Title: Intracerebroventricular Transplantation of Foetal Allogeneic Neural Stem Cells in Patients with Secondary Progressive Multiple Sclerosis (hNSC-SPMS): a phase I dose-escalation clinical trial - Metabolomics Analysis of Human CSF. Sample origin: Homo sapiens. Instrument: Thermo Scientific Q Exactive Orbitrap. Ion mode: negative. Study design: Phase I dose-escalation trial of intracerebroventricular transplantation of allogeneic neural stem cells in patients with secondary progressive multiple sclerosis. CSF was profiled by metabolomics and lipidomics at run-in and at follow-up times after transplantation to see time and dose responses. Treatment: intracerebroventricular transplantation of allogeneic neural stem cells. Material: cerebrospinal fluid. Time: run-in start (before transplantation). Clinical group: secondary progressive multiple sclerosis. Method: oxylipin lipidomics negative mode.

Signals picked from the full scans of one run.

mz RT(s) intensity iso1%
186.067 27 2.8e4 -
223.083 27 2.3e4 -
146.922 28 1.1e5 -
126.030 28 6.6e4 -
231.088 28 3.7e4 -
143.035 28 2.6e4 -
131.043 28 2.5e4 -
241.084 28 2.1e4 -
263.115 28 2.4e4 -
250.120 28 2.1e4 -
161.972 28 2.3e4 -
238.120 28 2.0e4 -
104.927 29 2.4e4 -
251.115 29 2.5e4 -
259.999 29 2.4e4 -
219.125 29 2.0e4 -
118.932 30 2.0e4 -
112.050 30 3.2e4 -
140.034 30 2.1e4 -
255.135 30 2.0e4 -
744.141 30 2.0e4 -
129.045 30 3.1e4 -
259.120 30 2.9e4 -
218.104 30 2.7e4 -
223.120 30 2.5e4 -
236.140 30 2.3e4 -
195.113 30 2.0e4 -
274.131 31 2.6e4 -
133.059 31 2.2e4 -
128.071 31 2.1e4 -
103.014 31 2.1e4 -
247.031 32 4.6e4 -
261.047 32 3.7e4 -
277.904 32 7.8e4 -
146.970 32 5.4e4 -
305.928 32 5.0e4 -
243.036 32 4.3e4 -
187.009 32 3.2e4 -
160.841 32 2.6e4 -
276.914 33 2.1e5 13
290.934 33 9.8e4 -
294.880 33 7.0e4 -
253.965 33 6.3e4 -
412.876 33 5.5e4 -
458.870 33 5.1e4 -
172.015 33 5.1e4 -
297.878 33 4.3e4 -
470.905 33 3.7e4 -
260.951 33 3.5e4 -
402.917 33 2.4e5 30
418.889 33 1.4e5 37
389.887 33 1.4e5 -
302.930 33 9.8e4 -
278.925 33 9.6e4 -
289.949 33 6.7e4 -
473.926 33 5.8e4 -
286.958 33 5.6e4 -
516.898 33 5.5e4 -
260.918 33 5.1e4 -
376.910 33 4.8e4 -
235.922 33 4.7e4 -
230.909 33 4.3e4 -
390.934 33 4.3e4 -
503.867 33 4.3e4 -
313.922 33 4.0e4 -
459.871 33 3.9e4 -
416.910 33 3.8e4 -
205.002 33 3.6e4 -
540.915 33 3.6e4 -
289.923 33 3.5e4 -
302.914 33 3.5e4 -
219.018 33 3.3e4 -
300.973 33 3.3e4 -
296.877 33 3.1e4 -
266.885 33 3.1e4 -
400.938 33 3.0e4 -
421.837 33 2.8e4 -
176.092 33 2.8e4 -
670.030 33 2.6e4 -
234.125 33 2.4e4 -
148.949 33 2.9e5 13
131.983 33 2.6e5 9
322.942 33 2.2e5 37
164.934 33 2.0e5 -
500.920 33 1.4e5 -
358.945 33 1.4e5 -
136.939 33 1.3e5 -
208.961 33 1.2e5 -
155.978 33 1.1e5 -
164.944 33 1.1e5 -
472.925 33 1.1e5 -
232.923 33 9.8e4 -
501.922 33 9.5e4 -
502.918 33 9.0e4 39
421.888 33 8.7e4 -
529.091 33 7.8e4 55
263.917 33 7.7e4 -
231.916 33 7.5e4 -
256.964 33 7.5e4 -
269.960 33 7.4e4 -
142.983 33 6.1e4 -
606.039 33 5.5e4 -
216.995 33 5.4e4 -
369.960 33 5.2e4 -
248.919 33 5.1e4 -
426.919 33 4.9e4 -
247.911 33 4.8e4 -
265.877 33 4.7e4 -
422.887 33 4.7e4 -
197.005 33 4.6e4 -
308.886 33 4.6e4 -
298.884 33 4.4e4 -
185.030 33 4.4e4 -
257.978 33 4.0e4 -
401.950 33 3.9e4 -
309.905 33 3.8e4 -
344.888 33 3.8e4 -
201.025 33 3.7e4 -
153.999 33 3.2e4 -
460.867 33 2.9e4 -
262.930 34 3.0e5 27
284.996 34 2.9e5 25
114.987 34 2.3e5 13
203.004 34 2.2e5 -
129.003 34 2.0e5 -
307.907 34 1.8e5 -
384.960 34 1.4e5 41
120.954 34 1.4e5 -
255.980 34 1.3e5 -
126.988 34 1.0e5 -
216.969 34 1.0e5 -
276.954 34 9.7e4 -
184.903 34 8.7e4 -
139.983 34 7.5e4 -
234.935 34 7.1e4 -
359.946 34 6.9e4 -
294.947 34 6.7e4 -
154.983 34 6.7e4 -
279.912 34 6.6e4 -
398.976 34 6.6e4 -
314.970 34 6.5e4 -
102.987 34 6.4e4 -
173.012 34 6.4e4 -
474.922 34 6.4e4 -
330.975 34 6.0e4 -
243.980 34 6.0e4 -
308.905 34 5.9e4 -
316.985 34 5.9e4 -
390.917 34 5.8e4 -
361.892 34 5.6e4 -
143.019 34 5.2e4 -
122.951 34 5.1e4 -
175.968 34 4.7e4 -
280.913 34 4.2e4 -
275.063 34 4.2e4 -
236.932 34 4.2e4 -
168.998 34 3.8e4 -
220.924 34 3.7e4 -
200.005 34 3.5e4 -
391.883 34 3.5e4 -
214.953 34 3.1e4 -
273.911 34 3.0e4 -
258.979 34 2.9e4 -
217.020 34 2.0e5 -
200.989 34 5.9e4 -
331.001 34 4.4e4 -
229.020 34 4.1e4 -
598.008 34 3.8e4 -
426.932 34 1.2e5 -
259.079 34 8.6e4 -
343.894 34 8.6e4 -
380.927 34 7.7e4 -
457.874 34 6.1e4 -
338.967 34 6.0e4 -
239.115 34 5.6e4 -
340.947 35 2.7e5 25
285.008 35 1.3e5 -
232.931 35 6.2e4 -
680.884 35 2.9e5 38
748.870 35 2.0e5 -
352.912 35 1.6e5 -
411.881 35 1.5e5 -
292.975 35 1.5e5 -
406.967 35 1.3e5 -
306.990 35 1.1e5 -
193.926 35 9.9e4 -
428.948 35 6.8e4 -
310.931 35 6.7e4 -
374.977 35 5.9e4 -
229.069 35 5.3e4 -
266.958 35 4.3e4 -
326.903 36 2.6e5 -
365.888 36 2.0e5 -
329.902 36 1.8e5 -
258.916 36 1.4e5 -
462.878 36 1.4e5 -
254.926 36 1.3e5 -
598.853 36 1.2e5 -
666.840 36 1.1e5 -
297.901 36 1.1e5 -
